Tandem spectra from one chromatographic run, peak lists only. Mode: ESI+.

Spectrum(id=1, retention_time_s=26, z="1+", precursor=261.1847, data=[(149.0254, 999), (205.1248, 128), (150.0282, 66), (82.9689, 55), (155.0979, 51), (80.9859, 51)])

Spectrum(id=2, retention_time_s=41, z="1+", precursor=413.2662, data=[(413.2643, 999), (301.1450, 202), (189.0174, 76), (203.9387, 66), (239.2120, 65), (90.9772, 52), (121.1194, 51)])

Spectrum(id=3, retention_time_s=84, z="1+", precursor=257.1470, data=[(140.0700, 999), (234.9554, 160), (257.1499, 133), (217.9611, 48), (200.9213, 31)])

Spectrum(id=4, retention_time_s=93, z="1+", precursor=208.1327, data=[(149.0596, 999), (184.9690, 841), (208.1364, 719), (84.9602, 456), (203.9379, 260), (177.0570, 232), (192.1045, 199), (143.9987, 178), (174.9876, 178), (121.0665, 174)])

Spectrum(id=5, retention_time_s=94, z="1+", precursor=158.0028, data=[(125.0027, 999), (113.9639, 473), (106.9923, 453), (128.9508, 425), (97.0080, 358), (146.9613, 305), (135.9454, 232), (131.9743, 227), (153.9559, 165), (90.9481, 141)])

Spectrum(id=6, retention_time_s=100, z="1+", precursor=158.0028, data=[(125.0026, 999), (113.9639, 476), (106.9922, 438), (128.9508, 397), (97.0080, 343), (146.9612, 265), (135.9453, 221), (131.9743, 203), (153.9558, 146), (90.9482, 125)])

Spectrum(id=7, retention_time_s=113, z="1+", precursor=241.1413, data=[(241.1409, 999), (194.9464, 396), (217.9600, 326), (181.0512, 141), (205.1261, 68), (99.0454, 68), (207.1045, 67), (123.0820, 62), (195.1248, 56), (133.0874, 51)])

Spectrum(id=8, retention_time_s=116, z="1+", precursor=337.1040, data=[(337.1035, 999), (296.1553, 110), (161.8176, 56), (122.7719, 52)])

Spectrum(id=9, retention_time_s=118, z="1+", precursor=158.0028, data=[(125.0026, 999), (106.9922, 460), (128.9508, 398), (113.9639, 386), (97.0080, 328), (146.9612, 258), (135.9453, 193), (131.9743, 185), (153.9558, 152), (90.9481, 109)])

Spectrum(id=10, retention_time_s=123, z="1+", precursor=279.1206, data=[(149.0254, 999), (200.9197, 106), (150.0277, 88), (228.9152, 68), (218.9315, 55), (256.9112, 52), (267.7042, 42)])

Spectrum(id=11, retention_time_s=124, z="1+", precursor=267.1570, data=[(244.8867, 999), (209.1177, 391), (216.8933, 290), (191.1088, 208), (249.1506, 206), (95.0869, 193), (173.0975, 189), (123.0817, 181), (99.0453, 178), (113.0614, 143)])

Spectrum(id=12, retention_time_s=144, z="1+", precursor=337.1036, data=[(140.0687, 999), (95.8577, 914), (102.9242, 818)])

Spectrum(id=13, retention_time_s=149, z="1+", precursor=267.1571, data=[(267.1562, 999), (244.8887, 140), (249.1492, 54), (99.0449, 53), (220.9081, 44), (234.9031, 41), (216.8934, 40), (251.1295, 38), (149.0978, 32), (209.1187, 31)])

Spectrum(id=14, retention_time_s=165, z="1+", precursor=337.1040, data=[(149.0727, 999), (279.1047, 505), (140.0692, 310), (225.1161, 254), (148.0696, 254)])

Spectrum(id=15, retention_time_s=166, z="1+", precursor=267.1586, data=[(245.0691, 999), (267.1615, 559), (263.0795, 523), (227.0590, 428), (209.1202, 230), (244.8899, 179), (245.0475, 105), (246.0758, 92), (167.1084, 85), (249.1513, 85)])

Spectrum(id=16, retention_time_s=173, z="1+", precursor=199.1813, data=[(128.9508, 999), (146.9612, 751), (199.1807, 552), (125.0027, 550), (158.9614, 476), (100.0760, 344), (140.0467, 321), (158.0027, 259), (153.9559, 236), (135.9455, 235)])

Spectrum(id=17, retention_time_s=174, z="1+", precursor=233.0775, data=[(233.0775, 999), (99.9875, 405), (117.9977, 313), (118.0880, 197), (206.9797, 136), (211.9434, 104), (88.0226, 86), (193.9317, 66), (136.0094, 62), (211.9864, 53)])

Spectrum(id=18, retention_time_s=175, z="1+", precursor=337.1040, data=[(337.1043, 999), (149.0727, 192)])

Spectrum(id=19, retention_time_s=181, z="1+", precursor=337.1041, data=[(337.1035, 999), (149.0720, 166), (296.1515, 61), (133.8991, 44)])

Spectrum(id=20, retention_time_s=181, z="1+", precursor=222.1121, data=[(159.9691, 999), (113.9639, 988), (141.9586, 849), (222.1159, 836), (200.9722, 659), (155.9747, 658), (177.9564, 467), (131.9745, 419), (178.1229, 345), (119.0493, 325)])

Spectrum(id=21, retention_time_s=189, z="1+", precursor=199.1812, data=[(128.9508, 999), (146.9612, 835), (199.1806, 609), (125.0027, 534), (140.0467, 424), (100.0761, 423), (158.9635, 421), (135.9470, 277), (158.0033, 261), (153.9559, 217)])

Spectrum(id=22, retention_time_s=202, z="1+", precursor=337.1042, data=[(337.1040, 999), (149.0730, 161), (119.9167, 34)])

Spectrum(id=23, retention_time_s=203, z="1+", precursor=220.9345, data=[(90.9772, 999), (178.1227, 421), (119.0494, 315), (163.0411, 175), (91.0557, 114), (135.0460, 108), (198.0215, 103), (163.0761, 69), (157.9754, 62), (174.9873, 54)])

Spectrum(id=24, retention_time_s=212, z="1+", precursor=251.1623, data=[(251.1622, 999), (133.9712, 110), (233.1549, 79), (123.0815, 77), (197.1199, 76), (81.0713, 71), (124.9058, 69), (211.9864, 66), (95.0866, 64), (105.0713, 61)])

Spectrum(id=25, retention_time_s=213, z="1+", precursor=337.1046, data=[(337.1048, 999), (149.0721, 144), (80.0287, 43), (89.0829, 41)])

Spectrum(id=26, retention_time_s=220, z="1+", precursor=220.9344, data=[(90.9771, 999), (178.1223, 463), (119.0507, 362), (163.0412, 191), (163.0773, 150), (91.0554, 76), (111.9697, 75), (198.0203, 71), (198.0036, 59), (157.9756, 51)])

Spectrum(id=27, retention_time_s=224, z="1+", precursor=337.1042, data=[(149.0728, 999), (132.0024, 499), (203.2273, 452)])

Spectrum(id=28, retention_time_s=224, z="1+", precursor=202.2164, data=[(202.2162, 999), (139.9821, 498), (150.9811, 69), (132.9710, 52), (184.2084, 46), (178.9777, 36), (163.0008, 35), (95.0869, 34), (125.0977, 26)])

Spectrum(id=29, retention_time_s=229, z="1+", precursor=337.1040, data=[(337.1043, 999), (149.0721, 73), (296.1524, 53), (140.0677, 43)])

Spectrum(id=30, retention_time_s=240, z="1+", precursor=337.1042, data=[(337.1045, 999), (271.8825, 43), (219.1071, 36), (140.0697, 32), (81.9293, 31)])

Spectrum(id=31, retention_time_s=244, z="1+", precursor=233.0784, data=[(233.0781, 999), (99.9885, 399), (117.9989, 370), (211.9425, 137), (206.9808, 135), (188.9703, 110), (88.0227, 108), (118.0877, 104), (193.9320, 84), (229.9974, 74)])

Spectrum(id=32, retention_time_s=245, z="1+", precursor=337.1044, data=[(337.1044, 999), (149.0720, 65), (296.1549, 49), (297.1639, 32), (109.0660, 27), (177.0923, 26)])

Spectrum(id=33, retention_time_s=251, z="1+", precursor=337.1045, data=[(337.1044, 999), (149.0727, 153), (296.1551, 42), (221.9594, 32), (137.0697, 27)])

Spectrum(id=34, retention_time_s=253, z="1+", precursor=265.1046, data=[(249.1508, 999), (167.0710, 918), (99.0453, 885), (257.7091, 838), (111.9757, 808), (95.0501, 797)])

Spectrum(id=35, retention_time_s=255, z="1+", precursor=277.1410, data=[(149.0233, 999), (219.0597, 230), (80.9492, 222), (213.9247, 185), (90.9779, 101), (135.1189, 66), (147.1188, 61), (193.9384, 60), (167.1842, 59), (134.8493, 48)])

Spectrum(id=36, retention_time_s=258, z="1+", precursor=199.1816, data=[(128.9508, 999), (146.9613, 744), (199.1810, 671), (100.0761, 585), (140.0486, 364), (135.9452, 364), (125.0027, 328), (158.9638, 312), (153.9579, 254), (81.0712, 155)])

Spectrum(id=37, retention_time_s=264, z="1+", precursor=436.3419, data=[(149.0233, 999), (167.0360, 142), (150.0287, 135), (163.0100, 32), (210.2370, 30)])

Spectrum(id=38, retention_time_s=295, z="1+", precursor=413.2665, data=[(413.2645, 999), (119.0858, 513), (301.1459, 280), (115.0879, 260), (90.9779, 82), (140.0704, 61), (135.1747, 47), (85.8871, 46), (313.7170, 44)])

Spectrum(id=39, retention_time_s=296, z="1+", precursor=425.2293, data=[(425.2292, 999), (90.9780, 135), (220.9368, 115), (356.3235, 33), (137.0821, 31), (272.9782, 29), (103.0868, 29), (193.8622, 29)])

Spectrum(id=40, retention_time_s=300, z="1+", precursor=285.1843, data=[(90.9771, 999), (166.0997, 518), (124.0870, 477), (220.9379, 387), (165.1157, 365), (271.1734, 342), (269.1941, 312), (227.1462, 274), (259.2082, 228), (85.0658, 156)])

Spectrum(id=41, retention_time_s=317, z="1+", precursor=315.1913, data=[(315.1907, 999), (149.0596, 621), (105.0338, 124), (150.0653, 88), (231.1410, 75), (299.2032, 64), (269.1929, 64), (271.1687, 38), (268.3028, 34), (271.2088, 33)])

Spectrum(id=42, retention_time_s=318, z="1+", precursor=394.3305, data=[(394.3290, 999), (335.1715, 93), (150.0284, 78), (353.1835, 71), (349.2388, 36), (89.0608, 33), (336.1740, 31), (287.2041, 28), (149.0249, 28), (206.1195, 24)])

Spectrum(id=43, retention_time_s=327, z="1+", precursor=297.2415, data=[(95.0859, 999), (297.2404, 746), (109.1015, 718), (81.0704, 689), (83.0861, 628), (97.1016, 561), (279.2315, 510), (123.1170, 397), (121.1013, 394), (135.1168, 307)])

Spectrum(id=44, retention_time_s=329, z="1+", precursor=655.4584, data=[(337.1819, 999), (355.1926, 824), (338.1851, 238), (335.1659, 219), (356.1958, 194), (655.4578, 109), (373.1988, 97), (353.1768, 71), (336.1790, 55), (372.1910, 55)])

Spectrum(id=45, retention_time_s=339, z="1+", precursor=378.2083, data=[(337.1818, 999), (355.1925, 716), (335.1663, 401), (338.1850, 314), (356.1946, 196), (89.0602, 183), (336.1696, 117), (333.1561, 91), (195.1232, 85), (353.1797, 83)])

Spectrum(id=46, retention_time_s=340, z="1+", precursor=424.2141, data=[(337.1819, 999), (355.1926, 989), (335.1664, 392), (338.1849, 304), (356.1957, 255), (336.1690, 93), (353.1766, 92), (333.1506, 67), (378.2082, 47), (339.1866, 37)])

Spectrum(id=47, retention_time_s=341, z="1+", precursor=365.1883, data=[(319.1562, 999), (301.1457, 935), (299.1356, 298), (302.1491, 249), (281.1193, 245), (320.1604, 217), (321.1575, 194), (303.1462, 150), (337.1659, 123), (95.0861, 108)])

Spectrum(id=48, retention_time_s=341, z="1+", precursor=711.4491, data=[(337.1819, 999), (355.1927, 851), (338.1850, 250), (335.1657, 232), (356.1952, 190), (336.1790, 78), (385.1858, 68), (619.4512, 47), (339.1890, 45), (711.4401, 42)])

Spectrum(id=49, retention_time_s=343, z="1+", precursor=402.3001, data=[(273.1482, 999), (329.2107, 588), (133.0648, 557), (189.1273, 320), (141.0909, 230), (274.1516, 221), (330.2144, 186), (245.1899, 95), (171.1378, 83), (129.0184, 82)])

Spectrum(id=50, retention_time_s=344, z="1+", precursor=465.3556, data=[(465.3554, 999), (337.1819, 240), (355.1924, 227), (171.1377, 110), (89.0611, 92), (133.0860, 74), (338.1853, 68), (339.1839, 65), (239.1482, 56), (335.1667, 53)])

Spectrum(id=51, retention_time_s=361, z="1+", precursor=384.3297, data=[(384.3287, 999), (338.3412, 128), (92.0531, 84), (95.0870, 40), (83.0868, 36), (97.1026, 32), (339.3499, 31), (111.1185, 29), (109.1026, 29), (321.3188, 26)])

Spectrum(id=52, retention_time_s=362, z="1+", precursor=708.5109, data=[(495.2657, 999), (439.2026, 572), (607.3911, 560), (551.3275, 469), (663.4537, 461), (496.2678, 444), (608.3950, 272), (383.1401, 242), (552.3312, 238), (664.4563, 231)])

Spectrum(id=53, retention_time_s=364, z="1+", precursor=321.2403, data=[(321.2401, 999), (98.9856, 310), (95.0869, 175), (83.0868, 145), (109.1024, 79), (110.0724, 77), (97.1023, 76), (85.1021, 65), (305.2155, 64), (85.0297, 64)])

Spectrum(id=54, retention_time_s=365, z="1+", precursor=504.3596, data=[(347.1767, 999), (291.1139, 443), (403.2397, 412), (348.1795, 254), (235.0519, 231), (459.3102, 210), (404.2501, 148), (460.3112, 68), (292.1229, 63), (85.0771, 59)])

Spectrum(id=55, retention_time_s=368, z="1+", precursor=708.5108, data=[(495.2653, 999), (439.2029, 510), (607.3905, 496), (551.3279, 491), (496.2686, 421), (663.4525, 417), (552.3315, 263), (608.3940, 256), (664.4565, 254), (383.1403, 249)])

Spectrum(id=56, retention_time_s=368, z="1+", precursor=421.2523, data=[(357.2083, 999), (375.2184, 530), (355.1929, 235), (359.2102, 221), (358.2119, 209), (337.1819, 208), (335.1731, 185), (376.2220, 149), (339.1974, 123), (377.2214, 123)])

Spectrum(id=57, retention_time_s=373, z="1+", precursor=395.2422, data=[(395.2407, 999), (349.2411, 393), (349.1944, 174), (331.1834, 143), (303.2339, 140), (110.0726, 83), (174.9918, 81), (85.0660, 78), (355.1932, 62), (189.0074, 49)])

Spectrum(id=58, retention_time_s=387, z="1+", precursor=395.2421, data=[(395.2403, 999), (349.2406, 340), (109.1025, 150), (303.2341, 142), (97.1025, 80), (95.0869, 78), (349.1960, 74), (83.0867, 70), (81.0710, 61), (350.2444, 51)])

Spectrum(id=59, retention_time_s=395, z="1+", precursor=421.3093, data=[(421.3097, 999), (365.2475, 163), (309.1842, 51), (366.2502, 46), (310.1932, 12), (357.2142, 12)])

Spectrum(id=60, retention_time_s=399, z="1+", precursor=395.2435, data=[(395.2403, 999), (349.2342, 460), (303.2311, 146), (350.2426, 77), (112.0880, 74), (81.0708, 61), (85.0769, 58), (89.0610, 58), (379.3204, 56), (378.6996, 55)])

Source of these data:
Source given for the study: drinking fountain
Mass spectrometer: Q Exactive
Preparation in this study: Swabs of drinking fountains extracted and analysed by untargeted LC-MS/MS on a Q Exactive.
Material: drinking fountain swab
Setting: public drinking fountain
Project: Wide MS Course Human Habitat Group 5
MassIVE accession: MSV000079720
